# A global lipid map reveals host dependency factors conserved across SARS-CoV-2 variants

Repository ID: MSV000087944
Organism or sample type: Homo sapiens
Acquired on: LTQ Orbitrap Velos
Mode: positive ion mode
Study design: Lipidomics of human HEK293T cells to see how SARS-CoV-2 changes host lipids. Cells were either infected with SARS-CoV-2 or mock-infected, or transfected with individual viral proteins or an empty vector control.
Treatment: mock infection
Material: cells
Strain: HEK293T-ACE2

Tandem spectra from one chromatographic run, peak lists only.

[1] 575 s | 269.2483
269.2486:999 268.2073:101 268.3010:64 269.3013:28 269.2719:16 269.2059:14 269.1184:13 268.1127:8

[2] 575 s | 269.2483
251.3051:999 109.1488:103 233.2603:89 210.9578:76 137.0910:74 213.2603:71 208.9863:49 185.1148:48 173.1474:45 206.1798:44 163.1633:43 210.2254:42 81.1123:42 228.0489:31

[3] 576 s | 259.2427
259.2450:999 135.1172:229 149.1329:154 177.1641:111 109.1016:86 125.1327:78 163.1487:75 203.1806:65 123.1168:51 175.1489:46 189.1641:44 137.1329:33 161.1324:33 95.0853:32

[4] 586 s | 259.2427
259.2446:999 135.1174:416 149.1331:165 125.1330:162 177.1648:125 203.1807:92 109.1015:73 123.1173:63 163.1490:45 95.0859:38 175.1489:35 189.1643:35 161.1332:32 133.1018:30

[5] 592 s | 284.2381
284.2389:999 284.2952:364 283.2634:147 284.2668:129 283.2264:84 284.1458:46 284.3282:8 284.0578:8 284.3372:6

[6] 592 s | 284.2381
267.3103:999 266.2720:286 242.1689:84 228.1834:72 172.1074:70 157.1862:57 158.1166:51 128.1266:51 183.2296:42 109.0049:42 253.0893:41 214.2705:37 221.8305:30 213.2735:28

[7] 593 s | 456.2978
362.3105:999 396.2967:843 297.1674:724 374.1982:440 100.0642:172 439.1993:149 357.1942:128 263.3063:89 438.4012:55 354.3024:53 280.2704:37 279.2005:36 336.3008:27

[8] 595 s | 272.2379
272.2384:999 271.2263:136 272.1451:88 271.2832:48 272.0644:31 271.1355:11 272.2913:11 272.1837:8

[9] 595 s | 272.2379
212.0018:999 254.3044:899 255.2135:291 157.0197:113 226.1182:95 178.1970:93 122.0723:87 228.1108:83 240.1736:79 174.1500:70 215.0565:64 90.0024:62 175.1964:58 212.8878:57

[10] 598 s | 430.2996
283.2664:999 395.2788:895 348.9016:132 297.3205:131 394.0767:125 370.2804:121 412.2453:108 296.1082:77 413.2926:75 192.1725:68 344.2754:65 342.0540:51 311.3849:49 389.3412:45

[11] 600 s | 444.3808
386.3026:999 310.2343:600 324.3316:482 403.2035:277 426.4098:239 383.9783:207 370.2295:195 309.3862:155 427.3985:145 323.3548:123 277.1012:123 338.2651:71 278.1163:69 362.2530:61

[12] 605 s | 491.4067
473.4355:999 325.1611:793 402.2351:729 483.0044:680 435.3106:532 433.2642:531 482.3929:523 430.8149:426 474.4012:331 375.2424:277 255.1294:270 447.4283:266 290.1835:259 459.3598:239

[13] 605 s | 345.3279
271.2961:999 253.2611:323 270.3134:244 289.2905:182 252.2563:90 327.3512:74 135.1573:53 121.1442:38 95.0896:35 136.1044:30 113.1373:26 326.3675:24 149.1141:23 122.0900:22

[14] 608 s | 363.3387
271.2580:999 289.1931:783 345.3070:696 270.2798:252 253.2446:175 344.3286:144 247.0073:112 149.0410:41 269.3271:39 265.2148:26

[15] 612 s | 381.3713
292.2114:999 364.2766:624 210.1812:416 363.2475:325 346.3844:158 307.2230:139 345.3628:75 290.7186:55 300.3091:47 265.2408:42 325.2026:39 339.1902:39 283.1975:39 299.3272:34

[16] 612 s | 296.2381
296.2382:999 279.2336:7 142.1233:7 170.1545:7 97.1013:6 128.1074:5 114.0912:5

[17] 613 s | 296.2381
279.2901:999 278.1689:393 265.2347:143 240.2216:138 226.2049:138 261.1984:113 128.1171:84 237.1669:73 212.1942:64 238.1951:62 142.1700:55 170.2191:54 254.0185:52 222.2143:50

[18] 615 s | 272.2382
254.2633:999 211.9133:276 255.1289:179 253.2048:148 135.0909:90 97.1273:80 149.1730:71 109.0934:57 226.9280:43 136.1034:40 268.0638:39 158.1127:38 184.1328:37 214.1416:35

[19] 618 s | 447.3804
388.2753:999 430.3195:101 387.3469:101 406.2232:99 168.0489:85 389.1932:66 407.1330:63 431.3225:50 283.1985:43 294.3357:33 410.4661:33 281.2420:31 366.3423:30 280.3492:30

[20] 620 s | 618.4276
560.3806:999 533.4030:849 600.3962:470 601.3948:231 559.3732:210 227.2611:172 561.3300:151 504.3449:134 497.3138:125 246.9905:110 483.0495:96 609.5487:93 451.2813:88 339.2755:87

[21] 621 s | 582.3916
227.2159:999 564.3987:741 565.4836:739 270.2174:487 426.4127:392 489.3365:232 574.0643:225 273.1707:222 484.3580:210 524.6086:210 285.2797:200 476.5762:189 546.4775:188 468.2915:179

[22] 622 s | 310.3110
310.3114:999 228.2330:263

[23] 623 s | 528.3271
225.0378:999 301.0450:672 130.9869:598 433.1536:139 146.9777:126 197.0198:111 405.1751:98 235.0428:53 303.1018:51 209.0434:39 329.1699:39 121.0533:27 207.0156:27

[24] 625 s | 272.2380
254.2525:999 255.1845:348 212.0727:305 213.0634:82 111.1119:75 139.1324:49 121.1573:48 135.0784:48 228.0898:42 171.1795:40 197.2063:38 146.1239:34 73.0557:32 178.1937:27

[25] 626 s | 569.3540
511.2667:999 551.4567:279 552.5287:219 560.5734:214 227.2304:198 402.2610:190 495.4477:141 228.1945:138 466.2242:135 463.3886:122 149.0368:108 489.3460:108 487.4924:103 533.3379:101

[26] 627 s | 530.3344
226.0737:999 131.0030:808 225.0797:701 302.0967:583 131.9907:537 303.1078:439 227.0612:411 301.0797:219 435.2050:171 147.0042:141 198.0121:117 407.1736:115 434.2371:107 197.0230:103

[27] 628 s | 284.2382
284.2387:999 284.2952:397 283.2635:107 284.2662:82 283.2264:45 284.1454:40 284.2162:15 284.1992:13 284.0526:9 284.1784:5

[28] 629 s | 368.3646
342.0067:999 150.1072:993 359.2560:956 196.0602:948 176.2086:942 159.1714:908 186.0651:882 327.0766:835 360.9401:829 366.6919:829

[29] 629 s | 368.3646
350.3306:999 351.3342:332 270.2113:179 312.2219:145 333.2744:130 322.3765:126 158.1639:118 340.1902:108 286.2649:105 230.1545:94 228.2233:93 326.3478:91 308.3152:87 336.3878:86

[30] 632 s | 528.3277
225.1180:999 301.1623:662 131.0447:562 197.1050:143 433.2870:136 147.0893:120 405.2492:111 303.0726:58 209.1143:57 329.2113:40 121.0372:29 251.1281:25 207.0971:22 223.1563:21
